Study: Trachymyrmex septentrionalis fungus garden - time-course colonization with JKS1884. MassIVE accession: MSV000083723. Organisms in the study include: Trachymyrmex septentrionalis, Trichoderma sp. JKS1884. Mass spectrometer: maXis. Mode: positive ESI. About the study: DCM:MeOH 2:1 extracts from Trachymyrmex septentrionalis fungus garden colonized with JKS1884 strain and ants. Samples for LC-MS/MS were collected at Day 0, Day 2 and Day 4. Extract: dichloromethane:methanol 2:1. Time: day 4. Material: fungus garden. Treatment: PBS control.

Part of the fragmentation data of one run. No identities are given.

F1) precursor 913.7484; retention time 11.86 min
207.099 | 15; 317.207 | 14; 335.217 | 21; 780.627 | 23; 781.599 | 39; 782.600 | 39; 783.609 | 100; 784.604 | 38; 785.610 | 13; 825.657 | 42; 826.658 | 22; 895.728 | 33; 896.739 | 20; 913.748 | 48

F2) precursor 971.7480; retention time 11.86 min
181.046 | 19; 183.096 | 16; 240.061 | 15; 477.280 | 17; 487.372 | 17; 503.365 | 15; 575.393 | 37; 623.504 | 15; 699.517 | 20; 768.623 | 18; 903.747 | 100; 904.747 | 38; 905.754 | 34; 971.749 | 69

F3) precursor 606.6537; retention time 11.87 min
267.269 | 2; 294.309 | 3; 296.332 | 6; 310.344 | 3; 323.324 | 3; 338.378 | 2; 340.392 | 3; 352.392 | 3; 356.383 | 2; 370.389 | 2; 590.652 | 4; 604.642 | 4; 604.676 | 6; 606.653 | 100

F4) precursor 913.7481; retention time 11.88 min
207.100 | 17; 317.210 | 17; 335.219 | 18; 461.367 | 25; 489.390 | 16; 773.618 | 19; 781.596 | 30; 782.604 | 53; 783.615 | 92; 784.616 | 57; 825.657 | 83; 826.661 | 37; 895.740 | 38; 913.744 | 100

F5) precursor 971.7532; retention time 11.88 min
181.049 | 15; 240.058 | 15; 353.159 | 21; 487.367 | 18; 491.297 | 16; 503.364 | 16; 575.395 | 18; 601.525 | 17; 621.492 | 16; 768.621 | 25; 903.743 | 100; 904.744 | 72; 905.756 | 21; 971.759 | 53

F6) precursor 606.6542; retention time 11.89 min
95.085 | 3; 160.130 | 2; 244.199 | 2; 284.331 | 6; 296.335 | 5; 298.348 | 2; 323.332 | 3; 325.125 | 2; 326.394 | 3; 370.367 | 2; 522.587 | 2; 590.654 | 2; 604.664 | 5; 606.652 | 100

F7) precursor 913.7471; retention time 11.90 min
207.100 | 17; 335.221 | 25; 461.355 | 14; 601.517 | 13; 781.592 | 30; 782.599 | 30; 783.611 | 100; 784.618 | 50; 785.612 | 14; 825.655 | 70; 826.667 | 31; 895.736 | 29; 896.735 | 19; 913.747 | 61

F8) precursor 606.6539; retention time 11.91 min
267.267 | 11; 284.328 | 3; 296.329 | 6; 297.338 | 3; 322.350 | 3; 323.343 | 6; 352.345 | 3; 352.399 | 3; 354.378 | 5; 370.375 | 4; 590.651 | 4; 603.426 | 4; 604.660 | 5; 606.650 | 100

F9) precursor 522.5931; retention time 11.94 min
119.958 | 4; 165.127 | 4; 214.263 | 3; 239.225 | 4; 268.297 | 17; 270.313 | 11; 298.341 | 3; 338.369 | 3; 356.135 | 4; 356.387 | 8; 462.190 | 3; 520.578 | 17; 522.596 | 100

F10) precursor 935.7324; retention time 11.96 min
207.103 | 17; 319.225 | 17; 525.358 | 15; 637.490 | 16; 803.584 | 32; 804.584 | 34; 805.605 | 19; 806.642 | 30; 807.609 | 76; 808.609 | 41; 809.621 | 80; 810.623 | 21; 933.716 | 100; 935.729 | 32

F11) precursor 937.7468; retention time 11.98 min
207.098 | 15; 301.214 | 13; 527.359 | 16; 806.627 | 15; 807.613 | 69; 808.614 | 38; 809.624 | 100; 810.631 | 51; 851.691 | 14; 921.745 | 14; 933.714 | 15; 934.713 | 22; 935.726 | 27; 937.753 | 19

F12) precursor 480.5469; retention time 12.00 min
100.079 | 2; 228.269 | 2; 254.285 | 2; 256.301 | 3; 282.316 | 2; 284.329 | 2; 300.324 | 2; 310.347 | 3; 328.355 | 32; 329.358 | 7; 338.378 | 2; 356.389 | 10; 478.522 | 2; 480.550 | 100

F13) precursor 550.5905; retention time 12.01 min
267.265 | 16; 268.271 | 2; 272.298 | 3; 282.324 | 2; 284.329 | 4; 296.329 | 42; 297.332 | 7; 298.304 | 6; 300.327 | 4; 338.376 | 2; 356.387 | 13; 534.594 | 6; 548.605 | 3; 550.588 | 100

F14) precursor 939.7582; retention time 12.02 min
207.097 | 20; 317.206 | 11; 527.378 | 23; 528.369 | 11; 697.545 | 13; 807.627 | 29; 808.631 | 28; 809.622 | 100; 810.620 | 50; 811.644 | 21; 851.668 | 14; 935.718 | 14; 936.744 | 16; 939.766 | 35

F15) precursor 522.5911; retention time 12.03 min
133.107 | 2; 239.237 | 6; 249.107 | 2; 268.291 | 3; 270.328 | 2; 284.289 | 2; 296.331 | 4; 298.312 | 3; 356.390 | 2; 370.406 | 4; 504.548 | 2; 507.444 | 3; 520.585 | 11; 522.592 | 100

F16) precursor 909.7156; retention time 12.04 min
207.100 | 16; 525.357 | 12; 527.367 | 8; 575.508 | 8; 577.519 | 7; 578.533 | 7; 601.515 | 12; 781.601 | 100; 782.604 | 49; 783.607 | 92; 784.609 | 31; 785.621 | 8; 825.655 | 33; 909.716 | 19

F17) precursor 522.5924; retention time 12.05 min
239.226 | 2; 247.202 | 2; 268.302 | 2; 270.314 | 5; 271.317 | 3; 296.335 | 4; 328.352 | 3; 340.384 | 3; 344.221 | 2; 356.387 | 4; 370.406 | 3; 520.288 | 2; 520.578 | 13; 522.593 | 100

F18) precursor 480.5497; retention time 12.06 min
100.118 | 1; 143.156 | 1; 227.020 | 1; 228.269 | 1; 256.298 | 2; 284.334 | 2; 310.342 | 5; 328.358 | 36; 329.362 | 7; 356.387 | 6; 357.389 | 1; 480.549 | 100

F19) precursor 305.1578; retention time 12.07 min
191.088 | 3; 224.006 | 4; 243.135 | 4; 252.982 | 4; 305.159 | 100

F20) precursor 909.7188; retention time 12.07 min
207.100 | 29; 335.224 | 9; 501.364 | 17; 525.351 | 10; 527.360 | 11; 577.512 | 11; 597.485 | 9; 781.596 | 100; 782.604 | 73; 783.615 | 87; 784.618 | 33; 825.657 | 21; 895.732 | 14; 909.722 | 22

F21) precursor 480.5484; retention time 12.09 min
137.131 | 1; 146.993 | 1; 256.299 | 4; 257.305 | 2; 268.991 | 1; 284.329 | 2; 310.353 | 2; 311.348 | 1; 312.350 | 2; 328.356 | 28; 329.359 | 1; 356.387 | 5; 357.388 | 1; 480.548 | 100

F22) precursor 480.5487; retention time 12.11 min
107.969 | 1; 228.273 | 3; 254.272 | 2; 256.304 | 4; 284.332 | 2; 310.349 | 3; 311.352 | 1; 328.310 | 2; 328.356 | 24; 329.354 | 2; 338.378 | 2; 356.389 | 6; 478.529 | 4; 480.550 | 100

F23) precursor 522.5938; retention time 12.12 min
97.098 | 2; 107.086 | 2; 135.116 | 4; 239.237 | 5; 267.127 | 3; 267.270 | 3; 268.298 | 6; 271.321 | 2; 296.330 | 5; 333.193 | 2; 335.177 | 2; 506.557 | 3; 520.569 | 3; 522.594 | 100

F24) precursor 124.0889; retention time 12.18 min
107.066 | 17; 108.071 | 6; 109.084 | 5; 122.098 | 13; 124.090 | 100

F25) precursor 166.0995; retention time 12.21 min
107.063 | 5; 124.090 | 100; 125.089 | 14; 148.089 | 14

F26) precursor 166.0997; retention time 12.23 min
107.062 | 17; 108.045 | 8; 108.087 | 10; 109.079 | 7; 123.072 | 11; 123.087 | 13; 124.089 | 100; 125.085 | 30; 126.067 | 7; 136.087 | 7; 140.142 | 7; 148.086 | 48; 149.082 | 9; 164.101 | 8

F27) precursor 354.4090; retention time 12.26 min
107.065 | 1; 124.087 | 5; 148.088 | 2; 172.085 | 2; 213.080 | 2; 213.115 | 3; 226.244 | 1; 230.139 | 23; 231.149 | 5; 247.172 | 2; 254.138 | 3; 255.141 | 3; 256.148 | 1; 354.409 | 100

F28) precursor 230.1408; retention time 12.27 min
107.063 | 27; 124.090 | 38; 125.085 | 3; 140.058 | 3; 148.088 | 55; 149.084 | 27; 150.084 | 4; 172.087 | 17; 173.088 | 4; 189.113 | 19; 190.112 | 3; 191.113 | 3; 213.113 | 3; 230.140 | 100

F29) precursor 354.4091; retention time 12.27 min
124.090 | 3; 148.084 | 2; 158.966 | 2; 171.079 | 1; 172.088 | 4; 189.115 | 2; 190.098 | 2; 213.113 | 2; 230.140 | 17; 231.143 | 2; 254.138 | 2; 255.127 | 1; 272.153 | 1; 354.409 | 100

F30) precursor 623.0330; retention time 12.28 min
289.941 | 7; 331.950 | 7; 393.969 | 23; 395.966 | 7; 413.979 | 13; 415.971 | 15; 455.989 | 17; 457.984 | 7; 475.997 | 18; 477.987 | 36; 540.006 | 100; 541.008 | 12; 558.019 | 24; 623.033 | 81

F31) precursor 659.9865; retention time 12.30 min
97.104 | 9; 158.970 | 6; 184.076 | 7; 204.090 | 8; 206.192 | 17; 208.207 | 100; 209.187 | 8; 209.211 | 19; 336.324 | 30; 337.339 | 11; 502.497 | 49; 503.497 | 29; 520.506 | 36; 521.515 | 18

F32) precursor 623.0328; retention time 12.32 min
289.942 | 8; 329.956 | 8; 331.955 | 12; 351.959 | 9; 393.970 | 28; 413.976 | 15; 415.972 | 16; 455.985 | 20; 475.991 | 27; 477.989 | 36; 540.005 | 99; 541.006 | 10; 558.016 | 32; 623.034 | 100

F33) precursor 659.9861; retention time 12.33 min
95.090 | 12; 97.105 | 9; 206.192 | 15; 208.207 | 95; 209.210 | 42; 226.952 | 10; 248.887 | 8; 306.899 | 9; 336.329 | 38; 502.460 | 10; 502.498 | 100; 503.495 | 30; 520.505 | 62; 521.509 | 17

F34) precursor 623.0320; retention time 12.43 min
331.953 | 13; 351.959 | 8; 393.969 | 20; 413.979 | 12; 415.971 | 14; 455.988 | 18; 457.982 | 8; 475.994 | 22; 477.989 | 40; 478.986 | 7; 540.006 | 100; 541.008 | 12; 558.018 | 31; 623.032 | 94

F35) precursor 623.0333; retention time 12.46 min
289.944 | 6; 331.953 | 9; 351.960 | 8; 393.970 | 19; 413.978 | 12; 415.971 | 13; 455.987 | 17; 457.979 | 6; 475.993 | 20; 477.989 | 34; 540.006 | 91; 541.009 | 10; 558.017 | 30; 623.033 | 100

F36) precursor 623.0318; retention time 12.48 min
289.944 | 6; 331.953 | 9; 351.959 | 6; 393.972 | 19; 413.976 | 14; 415.972 | 13; 455.987 | 15; 457.980 | 5; 475.993 | 20; 477.989 | 34; 540.006 | 93; 541.010 | 11; 558.015 | 31; 623.031 | 100

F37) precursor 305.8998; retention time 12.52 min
131.980 | 6; 145.053 | 6; 172.863 | 16; 198.896 | 11; 200.873 | 7; 208.885 | 6; 214.892 | 5; 215.900 | 9; 221.920 | 6; 224.900 | 7; 226.894 | 100; 228.897 | 5; 254.887 | 8; 282.885 | 8

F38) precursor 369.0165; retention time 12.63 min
114.096 | 39; 118.982 | 39; 124.093 | 100; 136.997 | 43; 147.012 | 36; 206.970 | 38; 207.952 | 35; 229.914 | 38; 243.928 | 38; 248.903 | 58; 266.909 | 40; 270.977 | 35; 288.982 | 52; 355.942 | 41

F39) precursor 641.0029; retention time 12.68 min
209.923 | 9; 250.930 | 10; 294.961 | 8; 449.110 | 10; 464.528 | 10; 468.920 | 9; 519.899 | 12; 525.666 | 9; 540.016 | 16; 549.176 | 10; 602.025 | 100; 603.029 | 9; 619.968 | 9; 622.030 | 23

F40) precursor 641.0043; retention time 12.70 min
136.118 | 11; 230.889 | 12; 250.950 | 12; 310.848 | 12; 346.194 | 12; 411.235 | 11; 505.398 | 12; 527.863 | 12; 538.504 | 12; 582.024 | 13; 601.937 | 12; 602.013 | 100; 602.981 | 15; 641.000 | 15

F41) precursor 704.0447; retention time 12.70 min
151.979 | 8; 353.432 | 7; 448.830 | 7; 516.472 | 7; 540.004 | 7; 541.788 | 6; 543.942 | 7; 564.814 | 8; 566.308 | 8; 582.007 | 11; 602.030 | 20; 622.020 | 8; 644.011 | 100; 645.010 | 13

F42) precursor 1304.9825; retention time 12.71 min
622.028 | 33; 623.039 | 12; 683.960 | 14; 684.975 | 7; 685.948 | 8; 701.872 | 8; 701.961 | 100; 702.959 | 20; 703.956 | 52; 705.979 | 8; 711.971 | 14; 713.978 | 11; 792.917 | 7; 1305.001 | 17

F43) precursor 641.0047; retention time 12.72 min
115.054 | 11; 130.113 | 13; 180.007 | 12; 185.994 | 11; 220.931 | 15; 257.015 | 10; 451.149 | 11; 546.256 | 12; 557.303 | 18; 582.016 | 25; 601.663 | 11; 602.021 | 100; 603.014 | 26; 622.034 | 17

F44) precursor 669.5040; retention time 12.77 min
540.005 | 8; 602.026 | 12; 622.029 | 100; 623.031 | 13

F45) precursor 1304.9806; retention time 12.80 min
622.035 | 32; 683.928 | 12; 685.955 | 8; 701.960 | 100; 702.956 | 16; 703.957 | 43; 711.960 | 8; 769.115 | 6; 787.397 | 9; 894.072 | 6; 902.289 | 6; 979.320 | 6; 1245.747 | 7; 1304.975 | 28

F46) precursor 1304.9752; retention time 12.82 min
622.027 | 25; 623.033 | 6; 683.945 | 14; 684.956 | 9; 685.945 | 10; 701.961 | 100; 702.960 | 7; 703.966 | 47; 705.014 | 7; 711.925 | 7; 713.955 | 9; 893.046 | 8; 926.964 | 6; 1304.976 | 25

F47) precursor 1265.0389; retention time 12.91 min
622.032 | 12; 644.013 | 100; 645.007 | 11

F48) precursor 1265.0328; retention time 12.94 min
321.858 | 4; 573.072 | 4; 606.920 | 5; 622.029 | 20; 623.058 | 4; 644.009 | 100; 645.005 | 16; 645.997 | 4; 646.031 | 4; 705.988 | 5; 825.651 | 4; 845.752 | 5

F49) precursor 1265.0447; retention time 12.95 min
622.034 | 10; 644.011 | 100; 645.011 | 22; 1054.583 | 4

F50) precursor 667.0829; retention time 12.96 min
455.992 | 5; 475.997 | 3; 540.005 | 10; 602.023 | 7; 622.033 | 100; 623.042 | 16; 624.051 | 4

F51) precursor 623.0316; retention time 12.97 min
289.943 | 7; 331.953 | 14; 351.959 | 8; 393.970 | 21; 413.975 | 15; 415.972 | 15; 455.987 | 18; 457.981 | 7; 475.993 | 21; 477.990 | 38; 540.006 | 100; 541.008 | 12; 558.017 | 33; 623.032 | 86

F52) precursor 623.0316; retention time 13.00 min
289.943 | 6; 331.953 | 13; 351.959 | 8; 393.969 | 25; 413.976 | 14; 415.973 | 15; 455.987 | 22; 457.981 | 6; 475.993 | 24; 477.989 | 41; 540.006 | 100; 541.009 | 13; 558.017 | 31; 623.032 | 99

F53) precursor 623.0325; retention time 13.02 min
289.944 | 7; 331.954 | 11; 351.957 | 9; 393.969 | 23; 413.975 | 14; 415.972 | 16; 455.986 | 19; 457.983 | 8; 475.993 | 22; 477.988 | 40; 540.005 | 100; 541.010 | 13; 558.017 | 34; 623.031 | 98

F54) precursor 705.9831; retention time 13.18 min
319.082 | 6; 371.991 | 6; 415.986 | 6; 518.007 | 8; 540.010 | 14; 582.010 | 13; 602.035 | 19; 603.026 | 12; 622.019 | 19; 644.012 | 100; 645.003 | 17; 665.906 | 7; 685.968 | 9; 705.981 | 44

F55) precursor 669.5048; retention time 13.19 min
199.139 | 3; 226.917 | 4; 351.958 | 3; 413.970 | 4; 477.979 | 6; 540.017 | 14; 547.776 | 3; 558.017 | 5; 562.013 | 3; 602.019 | 17; 621.926 | 5; 622.024 | 100; 622.982 | 5; 623.032 | 15

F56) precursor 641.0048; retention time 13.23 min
125.984 | 8; 175.027 | 9; 280.963 | 9; 305.114 | 8; 334.961 | 8; 383.253 | 10; 389.057 | 11; 495.165 | 9; 540.010 | 20; 552.660 | 12; 582.020 | 11; 602.018 | 100; 603.027 | 10; 641.007 | 14

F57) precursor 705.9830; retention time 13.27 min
102.970 | 6; 125.995 | 8; 250.967 | 6; 567.939 | 6; 582.013 | 7; 602.019 | 22; 602.054 | 16; 622.027 | 6; 622.062 | 5; 644.010 | 100; 645.008 | 9; 646.015 | 9; 685.972 | 7; 705.981 | 30

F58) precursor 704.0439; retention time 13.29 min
331.219 | 7; 466.813 | 7; 582.044 | 6; 601.113 | 6; 602.017 | 44; 603.055 | 6; 622.036 | 10; 639.990 | 6; 643.937 | 9; 644.010 | 100; 645.009 | 9; 665.987 | 7; 677.995 | 6; 685.973 | 14

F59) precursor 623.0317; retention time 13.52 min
289.943 | 7; 331.952 | 13; 351.960 | 8; 393.970 | 22; 413.977 | 15; 415.972 | 15; 455.987 | 19; 457.983 | 7; 475.993 | 23; 477.990 | 39; 540.006 | 100; 541.009 | 12; 558.017 | 32; 623.032 | 94

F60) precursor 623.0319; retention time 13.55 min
289.943 | 7; 331.954 | 11; 351.960 | 8; 393.970 | 21; 413.975 | 16; 415.972 | 15; 455.987 | 21; 457.983 | 8; 475.994 | 24; 477.989 | 40; 540.006 | 100; 541.008 | 12; 558.017 | 34; 623.032 | 97

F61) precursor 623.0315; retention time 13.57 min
289.942 | 7; 331.953 | 11; 351.959 | 9; 393.970 | 21; 413.976 | 12; 415.973 | 14; 455.986 | 19; 457.983 | 7; 475.993 | 23; 477.989 | 40; 540.006 | 100; 541.009 | 12; 558.017 | 35; 623.032 | 93

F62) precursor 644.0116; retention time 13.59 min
376.960 | 6; 414.920 | 6; 494.187 | 6; 507.975 | 7; 582.022 | 8; 584.000 | 6; 602.016 | 35; 619.977 | 10; 641.985 | 8; 644.008 | 100

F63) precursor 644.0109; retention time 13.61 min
161.026 | 7; 313.195 | 7; 337.213 | 9; 602.024 | 23; 619.945 | 6; 644.013 | 100
